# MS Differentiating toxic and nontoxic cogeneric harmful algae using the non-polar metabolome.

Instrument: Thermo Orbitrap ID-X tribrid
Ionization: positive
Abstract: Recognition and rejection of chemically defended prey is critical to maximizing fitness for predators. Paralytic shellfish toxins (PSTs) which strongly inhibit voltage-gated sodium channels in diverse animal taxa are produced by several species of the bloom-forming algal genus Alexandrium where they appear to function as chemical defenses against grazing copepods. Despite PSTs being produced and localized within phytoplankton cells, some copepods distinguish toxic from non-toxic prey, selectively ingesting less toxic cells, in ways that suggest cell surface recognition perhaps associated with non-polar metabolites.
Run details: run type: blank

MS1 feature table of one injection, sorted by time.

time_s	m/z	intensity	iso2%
705	1043.303	8.1e4	-
705	975.315	7.0e4	-
705	1236.734	6.4e4	-
705	737.359	6.0e4	-
705	514.875	5.8e4	-
705	1343.729	5.1e4	-
705	432.918	5.1e4	-
705	804.845	2.3e5	-
705	1314.750	2.1e5	-
705	1382.737	1.8e5	-
705	1105.774	1.3e5	-
705	1518.713	8.7e4	-
705	1654.688	8.6e4	-
705	941.321	8.0e4	-
705	1309.736	7.4e4	-
705	1179.277	7.1e4	-
705	1139.767	6.4e4	-
705	805.347	6.0e4	-
705	1484.719	5.5e4	-
705	582.863	5.3e4	-
705	1356.733	5.3e4	-
705	424.897	5.1e4	-
706	158.964	4.1e5	-
706	1246.763	2.9e5	-
706	294.939	1.8e5	-
706	608.877	1.7e5	-
706	1212.769	1.3e5	-
706	1144.782	1.3e5	-
706	1586.701	9.7e4	-
706	833.824	8.1e4	-
706	873.334	7.7e4	-
706	1145.283	7.6e4	-
706	1009.309	7.3e4	-
706	446.888	7.0e4	-
706	1247.264	7.0e4	-
706	1111.290	6.9e4	-
706	697.849	5.4e4	-
706	771.353	5.2e4	-
706	1241.749	5.2e4	-
706	1479.705	5.0e4	-
706	1173.761	7.7e4	-
706	907.328	7.5e4	-
706	1077.296	7.3e4	-
706	744.852	5.5e4	-
706	242.926	5.1e4	-
706	1281.258	5.0e4	-
707	431.917	1.3e5	-
707	540.889	1.3e5	-
707	850.786	7.3e4	-
707	173.449	6.5e4	-
708	696.847	5.3e4	-
708	295.957	1.5e5	-
708	472.902	6.3e4	-
708	553.854	5.5e4	-
709	167.154	9.2e4	-
709	621.842	6.5e4	-
709	164.920	8.5e4	-
710	504.858	1.4e5	-
710	572.845	1.1e5	-
710	640.832	1.0e5	-
710	708.820	9.5e4	-
710	776.807	7.7e4	-
710	844.795	5.9e4	-
710	912.782	5.9e4	-
710	436.870	1.4e5	-
710	368.883	1.2e5	-
711	300.895	1.3e5	-
711	232.908	7.3e4	-
712	164.921	1.8e5	-
712	374.839	6.8e4	-
712	442.827	6.1e4	-
712	510.814	5.8e4	-
713	306.852	1.4e5	-
713	404.819	6.5e4	-
714	382.837	5.3e4	-
714	164.921	1.6e5	-
714	284.870	1.1e5	-
714	262.888	7.1e4	-
714	426.801	5.6e4	-
717	801.607	3.4e5	-
717	772.572	1.9e5	-
717	872.604	8.8e4	-
